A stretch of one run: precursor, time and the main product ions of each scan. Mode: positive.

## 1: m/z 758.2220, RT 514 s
strong (>30%): 758.2233
medium (5-30%): 281.0505 341.0175 415.0366 429.0878 503.1061
weak (<5%): 147.0647 184.0721 207.0297 221.0854 266.9974 295.1039 326.9692 355.0685 741.1910 755.8000

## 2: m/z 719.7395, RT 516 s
strong (>30%): 578.5225 604.5392 719.7406
medium (5-30%): 88.1126 340.2909 600.5910 605.5399 618.6163 621.4779 632.6402 684.6095 702.5149 702.5936
weak (<5%): 184.0748 266.2501 339.2937 419.3708 420.3465 420.3652 441.2990 577.5185 603.5247 632.6113 659.5798 659.6545 661.5424 684.5645 702.6255

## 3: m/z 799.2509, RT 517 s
strong (>30%): 391.2799 799.2526
medium (5-30%): 59.0620 149.0240 184.0707 392.2860 614.5269 619.6208 658.5782 659.5980 739.4263 739.6120 781.6605
weak (<5%): 150.0245 167.0285 279.1597 392.3086 525.4271 594.5552 614.5594 646.4837 659.6215 739.5773 740.5800

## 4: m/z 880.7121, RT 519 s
strong (>30%): 551.5054 589.4850 721.6030 739.6623 845.7241
medium (5-30%): 184.0728 277.2148 603.5363 607.4972 862.6827 863.6884 863.7250 863.7620
weak (<5%): 793.4681 793.5146

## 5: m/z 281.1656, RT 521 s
strong (>30%): 149.0220 150.0260 151.0277
medium (5-30%): 206.0887 207.0905 281.1675
weak (<5%): 121.0296 122.0300 123.0324 205.0882 239.1494

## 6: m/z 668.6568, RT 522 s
strong (>30%): 553.5075 650.6405
medium (5-30%): 264.2717 282.2743 297.2782 300.2835 412.3716 412.3942 551.5071 553.4770 632.6448 633.5820 651.6697
weak (<5%): 552.5041 632.5822

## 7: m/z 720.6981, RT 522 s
strong (>30%): 579.5347 605.5497 703.6192 720.6956
medium (5-30%): 59.0645 184.0733 341.3139 342.3072 343.3134 345.3104 418.3299 419.3482 577.5220 603.6399 685.6079 703.7098
weak (<5%): 88.1125 330.1376 391.2827 418.3602 423.3476 435.3305 619.5710 619.6189 685.6464 685.6938 703.4783 703.5253

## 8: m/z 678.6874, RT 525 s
strong (>30%): 660.6682 661.6028 678.6785
medium (5-30%): 59.0626 264.2712 292.2992 418.3423 419.3438 563.5110 580.5388 643.5988 661.4381
weak (<5%): 133.0863 282.2794 291.2224 344.3028 345.3037 391.2998 393.3244 417.3298 417.3533 421.3621 642.6584 643.5443 643.6517 646.6351 661.4655

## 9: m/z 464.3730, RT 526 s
strong (>30%): 74.0976 464.3784
medium (5-30%): 292.3056 431.0696 447.1293
weak (<5%): 73.8740 88.1095 102.1271 171.1416 292.2801 343.0219 377.2402 381.2229 390.2792 429.0820 446.2963 447.1031

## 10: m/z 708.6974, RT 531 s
strong (>30%): 708.6966
medium (5-30%): 59.0632 632.6331
weak (<5%): 264.2695 409.3318 614.6226 650.6443 706.4358

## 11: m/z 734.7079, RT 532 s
strong (>30%): 184.0722 633.6396 734.7123
medium (5-30%): 549.4891 615.6176 615.6395 632.6299 635.6569 674.6307
weak (<5%): 59.0631 265.2768 369.3676 393.3863 593.5548 614.6196 632.6673 648.7005 658.6548 717.4950

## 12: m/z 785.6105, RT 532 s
strong (>30%): 785.6097
medium (5-30%): 600.5062
weak (<5%): 59.0634 135.0025 184.0720 207.9949 264.2654 432.3628 433.3531 600.5404 605.5914 652.6392 672.6047 672.6469 673.6196 673.6649 700.6091 700.6390 725.5454 725.5781 726.5581 726.5804 749.5667 749.6281 750.6125 767.6604 768.5541 768.5851

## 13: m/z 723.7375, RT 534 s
strong (>30%): 632.6332 723.7379
medium (5-30%): 74.0975 88.1123 264.2676 650.6415 663.4502 706.5038
weak (<5%): 59.0614 89.1154 282.2741 551.3189 551.3401 580.3597 602.6108 603.5338 607.3895 608.5402 608.5597 608.5885 614.6133 625.5121 635.6521 636.6559 664.4479 672.6296 688.6413 706.6699

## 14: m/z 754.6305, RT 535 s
strong (>30%): 672.6223 754.6276
weak (<5%): 363.2843 633.6355 713.4030

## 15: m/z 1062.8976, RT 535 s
strong (>30%): 672.6270 1062.9000
medium (5-30%): 413.2666

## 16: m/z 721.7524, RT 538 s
strong (>30%): 721.7520
medium (5-30%): 88.1128 397.2750 606.5535 634.6502 686.6177 704.6218
weak (<5%): 59.0624 184.0730 339.2899 340.2947 347.2971 421.3696 422.3727 451.2218 580.5371 616.6326

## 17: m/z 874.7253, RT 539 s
strong (>30%): 874.7272
medium (5-30%): 184.0732
weak (<5%): 59.0630 871.9348

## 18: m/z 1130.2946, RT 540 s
strong (>30%): 1130.3000
medium (5-30%): 355.0704 371.1004 429.0886 445.1199
weak (<5%): 184.0739 266.9982 281.0524 297.0807 341.0193 503.1114 519.1407 1043.8257 1126.6719

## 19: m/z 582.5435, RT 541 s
strong (>30%): 281.2487 309.2790 337.3038 565.5541
medium (5-30%): 301.1429 302.1454 303.1534 304.1526 477.2339 515.5272 533.5207
weak (<5%): 95.0854 97.1029 133.1069 199.1129 219.2197 283.2728 303.1370 304.1395 311.2610 473.5088 505.4936 547.5585 547.5932 564.5336 565.5245

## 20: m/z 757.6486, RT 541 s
strong (>30%): 757.6425
weak (<5%): 59.0635 146.9811 184.0719 221.0902 367.2581 429.0842 484.3876 552.5089 574.4990 600.4934 602.5253 613.8918 613.9239 614.9116 672.6212 675.5345 675.6103 675.6500 697.4490 698.4423 698.4888 699.5899 722.5851 739.6428 740.6538 755.1254

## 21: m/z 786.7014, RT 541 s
strong (>30%): 184.0720 786.7018
medium (5-30%): 88.1127 601.5168
weak (<5%): 207.9976 579.5108 699.6049 768.6567

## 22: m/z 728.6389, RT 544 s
strong (>30%): 663.4129 711.6266
medium (5-30%): 135.1141 255.2140 256.2148 269.2296 287.2381 313.2689 339.2898 361.2679 455.3435 551.5054 584.4611 587.5511 613.5458 668.6163 669.4810 693.4401 693.4905 693.5823 693.6331 710.5890 711.4829 711.5359
weak (<5%): 613.5230 613.5661 677.4451 693.5528

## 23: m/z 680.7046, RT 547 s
strong (>30%): 663.4529
medium (5-30%): 439.2038 495.2675 551.3293 607.3906 680.7008
weak (<5%): 59.0638 565.5206 662.6812

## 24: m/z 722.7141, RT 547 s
strong (>30%): 722.7125
medium (5-30%): 59.0629 495.2801 607.5668 646.6567 705.4744 705.5124 705.6829
weak (<5%): 88.1133 102.1279 184.0751 291.2319 359.2610 364.2698 423.3370 449.3564 452.2445 577.5229 581.5361 608.5715 663.4738 673.6369 680.5963 687.6825 687.7232 704.6731 705.7386 720.4346

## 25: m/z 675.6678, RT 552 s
strong (>30%): 360.3508 640.6265
medium (5-30%): 642.0883 642.2889 642.6657 658.6382 675.6642
weak (<5%): 281.2836 638.5875 641.6861 642.4826 642.8827

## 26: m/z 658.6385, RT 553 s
strong (>30%): 640.6293
medium (5-30%): 360.3526 658.6464

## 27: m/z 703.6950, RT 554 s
strong (>30%): 703.6945
medium (5-30%): 184.0735
weak (<5%): 255.2056 255.2199 340.2925 343.2612 344.2559 389.3171 393.2985 425.2299 559.4496 562.5361 605.5707 640.6562 643.6735 671.6457 685.6603 685.6817

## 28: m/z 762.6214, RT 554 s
strong (>30%): 680.6228 762.6198
medium (5-30%): 577.5211 702.6000
weak (<5%): 184.0719 343.2573

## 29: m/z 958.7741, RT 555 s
strong (>30%): 680.6227 958.7834
medium (5-30%): 301.1412

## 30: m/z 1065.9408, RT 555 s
strong (>30%): 391.2842 640.6306 675.6707 1065.9291
medium (5-30%): 149.0239 279.1602 924.8162
weak (<5%): 167.0349 261.1517 360.3531 408.3084 639.6082 658.6395 924.7886 1048.8800

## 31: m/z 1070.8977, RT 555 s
strong (>30%): 413.2662 680.6212 1070.8877

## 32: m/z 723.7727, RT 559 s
strong (>30%): 723.7700
medium (5-30%): 88.1127 636.6632 663.4654 688.6319
weak (<5%): 313.2769 314.2779 340.2930 423.3839 424.3882 452.4156 551.3137 551.3347 603.5263 607.3920 608.5581 608.5919 618.6640 625.5082 625.5333 663.4356 674.6655 688.6750 705.6987 706.4921 706.5159 706.6276 706.6643

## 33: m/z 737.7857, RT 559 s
strong (>30%): 579.5372 702.5809
medium (5-30%): 102.1277 179.0001 180.0023 431.2846 432.2835 552.5155 636.6668 684.5752 702.6921 719.6176 720.5871 720.6856
weak (<5%): 59.0625 88.1140 434.2762 450.2886 466.4077 636.6392 660.6419 677.4542 677.6092 684.5505 688.6578 703.5793 719.7602 735.3873

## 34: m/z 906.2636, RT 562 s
strong (>30%): 906.2603
medium (5-30%): 355.0695 429.0886
weak (<5%): 147.0656 207.0302 221.0834 266.9987 281.0496 295.1025 341.0172 369.1221 400.9838 415.0367 489.0569 503.1071 577.1242 651.1470 889.2345

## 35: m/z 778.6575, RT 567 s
strong (>30%): 743.6205
medium (5-30%): 221.0493 461.2946 473.3314 725.6166 761.6345
weak (<5%): 193.0160 237.0420 489.3250 491.3444 593.5739 701.5760 713.5632 731.5984 746.5955 761.7332

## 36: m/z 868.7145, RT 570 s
strong (>30%): 551.5040 577.5200 868.7064
medium (5-30%): 683.5993 833.7588 851.7733
weak (<5%): 549.4871 578.5261 579.5318 595.5218

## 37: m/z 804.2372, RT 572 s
strong (>30%): 355.0711 371.1021 413.2665 414.2707
medium (5-30%): 207.0312 223.0637 266.9985 281.0505 297.0823 341.0180 356.0725 372.1031 429.0892 445.1228 500.6902 605.5503 611.8762 619.5695 744.4689 744.6245 804.2372
weak (<5%): 430.0896 446.1229 499.6849 501.6896 503.1095 621.4916 786.6748

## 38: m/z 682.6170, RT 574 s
strong (>30%): 383.3311 647.6367 665.6426 682.6214
medium (5-30%): 313.2758 365.3221 369.3481 423.3782 567.5593 609.4048 665.4589 665.5938
weak (<5%): 203.1394 239.1759 247.2401 259.2381 297.2382 297.2522 325.2966 339.2885 355.3301 395.3564 423.4109 497.2666 553.3377 567.5256 647.5674 665.4929

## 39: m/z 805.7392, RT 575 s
strong (>30%): 413.2682 414.2692 415.2746 787.7739
medium (5-30%): 59.0621 301.1291 373.1043 429.0883 451.2225 606.5592 620.5452 620.5715 622.4833 743.4786 745.4646 745.4971 745.5917 745.6323 745.6594 787.6205 787.6913 787.7335 788.7680 788.8370
weak (<5%): 281.0439 356.0640 723.6261 746.5223

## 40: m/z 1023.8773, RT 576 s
strong (>30%): 1023.8859
medium (5-30%): 184.0727
weak (<5%): 59.0628 739.6206 741.6230 767.6432 769.6627

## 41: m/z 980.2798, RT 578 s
strong (>30%): 980.2783
medium (5-30%): 281.0512 341.0179 355.0706 429.0891 503.1082
weak (<5%): 147.0653 207.0314 221.0840 266.9990 295.1034 369.1225 400.9841 415.0376 963.2490 977.1445

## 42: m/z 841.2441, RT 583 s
strong (>30%): 355.0695 371.1002 495.4399 496.4444 596.4781 656.5698 841.2450
medium (5-30%): 223.0638 266.9973 281.0502 297.0821 311.2363 341.0187 356.0699 372.1003 429.0884 445.1190 503.1071 567.4439 568.4439 595.4708 624.5068 655.5634 764.5082 776.5384 783.5831 794.5503 824.6799

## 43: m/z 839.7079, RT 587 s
strong (>30%): 654.5569 762.5089 774.5458
medium (5-30%): 537.5238 551.4948 552.5065 566.4808 583.5106 655.5626 792.5492 804.5901 822.7535
weak (<5%): 59.0630 653.5509 821.7265

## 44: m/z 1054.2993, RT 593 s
strong (>30%): 1054.2977
medium (5-30%): 221.0841 281.0515 355.0707 429.0897 503.1081
weak (<5%): 147.0653 207.0326 266.9995 295.1032 341.0186 369.1226 400.9839 415.0376 489.0579 577.1262 799.1824 1037.2759 1050.9272

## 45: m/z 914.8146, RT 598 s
strong (>30%): 355.0714 371.0994 429.0874 445.1203
medium (5-30%): 88.1140 207.0307 223.0622 267.0002 281.0493 297.0867 341.0128 341.0319 503.1033 519.1255 617.4935 664.4937 897.7762 899.6585 899.7054
weak (<5%): 373.2056 415.0349 503.1260 625.5054 635.4426 641.5376 658.5765 821.5063 912.3909

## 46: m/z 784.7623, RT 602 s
strong (>30%): 539.5219 784.7508
medium (5-30%): 495.4400 511.4944 567.5572
weak (<5%): 184.0737 207.9961 496.4486 510.4852 522.4689 523.4922 524.4821 525.4718 527.4471 528.4622 530.4813 537.5248 538.5298 549.4908 550.4925 556.5060 566.5444 599.4941 599.5104

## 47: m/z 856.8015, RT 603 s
strong (>30%): 509.4883 523.4729 537.4849 551.5063 583.5308 597.5046 611.5583 774.6664 821.7711 839.7448 839.7840
medium (5-30%): 80.0504 267.2109 299.2549 313.2763 535.4606 535.4771 537.5352 538.5004 583.4647 625.5406 769.4655 773.5429 791.5454 799.6754 821.7361 839.6946 854.0004

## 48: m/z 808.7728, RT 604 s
strong (>30%): 537.5150 549.4882 808.7648
medium (5-30%): 509.4847 535.4999 563.5328
weak (<5%): 184.0737 225.2515 521.4518 523.5112 534.4990 536.5154 539.4911 550.4949 551.5117 562.5359 563.5031 565.5460 579.5286 757.5850 773.6207 791.7333

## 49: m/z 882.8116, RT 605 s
strong (>30%): 537.4871
medium (5-30%): 311.2370 609.4879 623.5032 800.6874 847.7712 865.7252
weak (<5%): 293.2251 299.2563 313.2738 549.4841 611.5600

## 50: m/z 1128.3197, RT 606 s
strong (>30%): 1128.3152
medium (5-30%): 281.0506 355.0702 429.0889 503.1067
weak (<5%): 147.0649 207.0318 221.0835 266.9978 295.1031 341.0175 369.1219 415.0374 489.0594 577.1259 651.1440 1111.2903

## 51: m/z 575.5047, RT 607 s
strong (>30%): 575.5046
medium (5-30%): 149.0229 205.0867 279.1593 280.1630
weak (<5%): 83.0869 121.1019 135.1166 150.0265 206.0902 237.2203 265.2508

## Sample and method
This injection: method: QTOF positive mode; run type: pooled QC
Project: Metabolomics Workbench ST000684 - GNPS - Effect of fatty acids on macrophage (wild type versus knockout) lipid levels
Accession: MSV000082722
